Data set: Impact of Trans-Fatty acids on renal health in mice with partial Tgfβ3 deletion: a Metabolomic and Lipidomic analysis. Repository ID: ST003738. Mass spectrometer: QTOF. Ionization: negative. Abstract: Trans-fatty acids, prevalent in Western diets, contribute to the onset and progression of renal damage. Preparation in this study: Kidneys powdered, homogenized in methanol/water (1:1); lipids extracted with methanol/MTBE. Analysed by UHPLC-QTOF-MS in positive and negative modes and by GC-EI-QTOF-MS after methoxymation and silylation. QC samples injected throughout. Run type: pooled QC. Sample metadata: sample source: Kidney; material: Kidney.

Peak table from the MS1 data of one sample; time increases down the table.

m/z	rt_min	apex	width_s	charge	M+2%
560.151	0.76	2.0e3	4	-	-
207.837	0.76	1.9e3	4	-	-
455.042	0.76	1.8e3	5	-	-
172.991	0.76	1.7e3	4	-	-
185.994	0.76	1.6e3	4	-	-
148.007	0.76	1.6e3	7	-	-
212.002	0.76	1.5e3	6	-	-
187.007	0.76	1.4e3	4	-	-
404.192	0.76	1.0e3	4	-	-
549.176	0.78	3.6e3	6	-	-
650.138	0.78	3.6e3	5	-	-
436.008	0.78	3.4e3	6	-	-
617.175	0.78	3.0e3	7	-	-
403.149	0.78	2.7e3	8	-	-
181.838	0.78	2.3e3	5	-	-
638.213	0.78	2.0e3	5	-	-
594.148	0.78	2.0e3	5	-	-
225.018	0.78	1.8e3	8	-	-
385.139	0.78	1.8e3	6	-	-
551.174	0.78	1.4e3	5	-	-
410.101	0.78	1.3e3	5	-	-
147.030	0.78	1.2e3	8	-	-
634.116	0.78	1.0e3	5	-	-
345.864	0.79	3.6e3	4	-	-
202.878	0.79	3.6e3	5	-	-
347.860	0.79	3.4e3	3	-	-
146.983	0.79	3.2e3	6	-	-
199.038	0.79	3.1e3	6	-	-
149.899	0.79	3.0e3	5	-	-
267.946	0.79	2.9e3	8	-	-
186.876	0.79	2.9e3	5	-	-
344.112	0.79	2.6e3	7	-	-
170.869	0.79	2.4e3	6	-	-
471.152	0.79	2.3e3	7	-	-
243.899	0.79	2.1e3	4	-	-
217.053	0.79	2.0e3	5	-	-
389.131	0.79	1.9e3	9	-	-
156.893	0.79	1.8e3	8	-	-
397.904	0.79	1.7e3	5	-	-
354.063	0.79	1.7e3	13	-	-
297.036	0.79	1.6e3	5	-	-
183.879	0.79	1.6e3	5	-	-
346.969	0.79	1.4e3	14	-	-
399.900	0.79	1.4e3	4	-	-
258.954	0.79	1.4e3	5	-	-
107.050	0.79	1.3e3	8	-	-
338.109	0.79	1.3e3	16	-	-
158.083	0.79	1.3e3	4	-	-
236.021	0.79	1.3e3	8	-	-
512.268	0.79	1.2e3	5	-	-
158.890	0.79	1.2e3	8	-	-
144.067	0.79	1.2e3	8	-	-
193.857	0.79	1.2e3	5	-	-
497.026	0.79	1.2e3	7	-	-
393.035	0.79	1.1e3	7	-	-
150.905	0.79	1.0e3	4	-	-
196.887	0.79	9.5e2	6	-	-
159.843	0.81	3.5e3	7	-	-
363.927	0.81	3.1e3	6	-	-
274.917	0.81	3.0e3	5	-	-
367.926	0.81	3.0e3	4	-	-
660.168	0.81	2.7e3	6	1	-
148.909	0.81	2.2e3	8	-	-
365.923	0.81	2.1e3	8	-	-
362.935	0.81	1.8e3	4	-	-
125.097	0.81	1.6e3	11	-	-
369.923	0.81	1.6e3	6	-	-
570.173	0.81	1.5e3	5	-	-
241.074	0.81	1.4e3	5	-	-
269.957	0.81	1.4e3	7	-	-
385.051	0.81	1.4e3	4	-	-
198.886	0.81	1.4e3	4	-	-
481.048	0.81	1.3e3	4	-	-
361.929	0.81	1.2e3	4	-	-
276.915	0.81	1.2e3	5	-	-
237.938	0.81	1.1e3	7	-	-
511.974	0.81	9.9e2	5	-	-
172.867	0.81	9.7e2	5	-	-
680.957	0.83	3.6e3	272	1	-
182.059	0.83	3.2e3	11	-	-
376.067	0.83	2.4e3	11	-	-
313.117	0.83	2.3e3	7	-	-
228.987	0.83	2.0e3	12	-	-
498.289	0.83	1.7e3	4	-	-
118.899	0.83	1.6e3	4	-	-
364.929	0.83	1.4e3	4	-	-
201.113	0.83	1.3e3	6	-	-
68.996	0.83	1.2e3	8	-	-
231.967	0.83	1.2e3	4	-	-
795.953	0.83	1.1e3	97	-	-
109.029	0.83	9.7e2	6	-	-
217.119	0.83	9.7e2	8	-	-
313.009	0.83	9.3e2	4	-	-
144.992	0.84	2.9e3	6	-	-
132.868	0.84	2.5e3	17	-	-
126.936	0.84	2.0e3	8	-	-
196.025	0.84	2.0e3	4	-	-
1010.025	0.84	2.0e3	6	-	-
341.023	0.84	1.8e3	10	-	-
180.918	0.84	1.8e3	70	-	-
171.102	0.84	1.7e3	8	-	-
194.989	0.84	1.7e3	8	-	-
128.933	0.84	1.4e3	6	-	-
279.123	0.84	1.4e3	5	-	-
415.231	0.84	1.3e3	11	-	-
251.995	0.84	1.2e3	5	-	-
236.097	0.84	1.2e3	6	-	-
444.026	0.84	1.1e3	18	-	-
217.013	0.84	1.1e3	5	-	-
269.132	0.84	9.9e2	7	-	-
356.992	0.84	9.1e2	15	-	-
93.035	0.86	3.6e3	14	-	-
382.001	0.86	2.9e3	7	1	-
559.204	0.86	2.5e3	11	-	-
201.038	0.86	2.3e3	8	-	-
172.986	0.86	1.6e3	10	-	-
225.113	0.86	1.5e3	9	-	-
281.141	0.86	1.5e3	7	-	-
299.029	0.86	1.4e3	6	-	-
253.008	0.86	1.3e3	7	-	-
548.262	0.86	1.1e3	7	-	-
223.097	0.86	1.1e3	5	-	-
353.049	0.86	1.0e3	7	-	-
572.264	0.86	9.5e2	4	-	-
197.061	0.88	3.1e3	11	-	-
215.052	0.88	3.0e3	12	-	-
329.234	0.88	2.9e3	7	-	-
157.012	0.88	2.8e3	12	-	-
401.020	0.88	2.0e3	14	-	-
144.959	0.88	1.7e3	9	-	-
342.005	0.88	1.6e3	12	-	-
370.089	0.88	1.2e3	14	-	-
255.065	0.88	1.2e3	8	-	-
225.055	0.88	1.2e3	8	-	-
456.016	0.88	1.1e3	24	-	-
137.025	0.88	1.1e3	8	-	-
771.387	0.88	1.1e3	7	-	-
443.229	0.88	1.0e3	5	-	-
242.985	0.89	2.7e3	12	-	-
128.960	0.89	2.4e3	9	-	-
251.095	0.89	2.1e3	6	-	-
333.076	0.89	2.0e3	15	-	-
372.964	0.89	1.5e3	11	-	-
267.968	0.89	1.5e3	9	-	-
209.084	0.89	1.2e3	6	-	-
156.997	0.89	1.2e3	14	-	-
169.087	0.89	1.2e3	9	-	-
210.911	0.89	1.1e3	9	-	-
327.217	0.89	1.0e3	10	-	-
134.865	0.91	2.8e3	20	-	-
267.114	0.91	2.5e3	5	-	-
340.997	0.91	2.4e3	16	-	-
236.971	0.91	2.1e3	6	-	-
136.910	0.91	2.0e3	110	-	-
217.899	0.91	1.9e3	5	-	-
178.993	0.91	1.7e3	7	-	-
399.922	0.91	1.7e3	4	-	-
228.936	0.91	1.4e3	4	-	-
227.071	0.91	1.3e3	9	-	-
219.897	0.91	1.3e3	4	-	-
183.938	0.91	1.2e3	4	-	-
254.986	0.91	9.3e2	7	-	-
274.992	0.91	9.2e2	6	-	-
465.980	0.93	2.6e3	7	1	57
288.971	0.93	2.2e3	6	-	-
218.983	0.93	1.9e3	9	-	-
260.976	0.93	1.6e3	6	-	-
391.961	0.93	1.4e3	7	-	-
188.949	0.93	1.3e3	16	-	-
227.928	0.93	1.3e3	6	-	-
402.026	0.93	1.3e3	14	-	-
303.944	0.93	1.2e3	7	-	-
150.981	0.93	1.1e3	19	-	-
351.218	0.93	1.1e3	21	-	-
132.958	0.93	1.0e3	8	-	-
290.968	0.93	1.0e3	5	-	-
108.989	0.94	2.3e3	36	-	-
280.062	0.94	1.7e3	5	-	-
235.926	0.94	1.7e3	27	-	-
180.900	0.94	1.4e3	109	-	-
292.983	0.94	1.3e3	26	-	-
393.958	0.94	9.7e2	5	-	-
303.030	0.96	2.1e3	116	-	-
244.973	0.96	1.4e3	24	-	-
295.994	0.96	1.4e3	31	-	-
1049.935	0.96	1.0e3	738	-	-
352.855	0.98	9.4e2	6	-	-
211.020	0.99	2.1e3	30	-	-
293.987	0.99	2.0e3	184	-	-
219.968	0.99	1.7e3	240	-	-
166.995	0.99	1.4e3	24	-	-
330.954	0.99	1.4e3	30	-	-
255.106	0.99	1.4e3	6	-	-
154.975	1.01	3.6e3	180	-	-
226.998	1.01	3.3e3	208	-	-
152.978	1.01	2.4e3	38	-	-
498.290	1.01	1.3e3	9	-	-
477.068	1.01	1.2e3	97	-	-
348.097	1.01	1.2e3	17	-	-
556.268	1.01	1.0e3	14	-	-
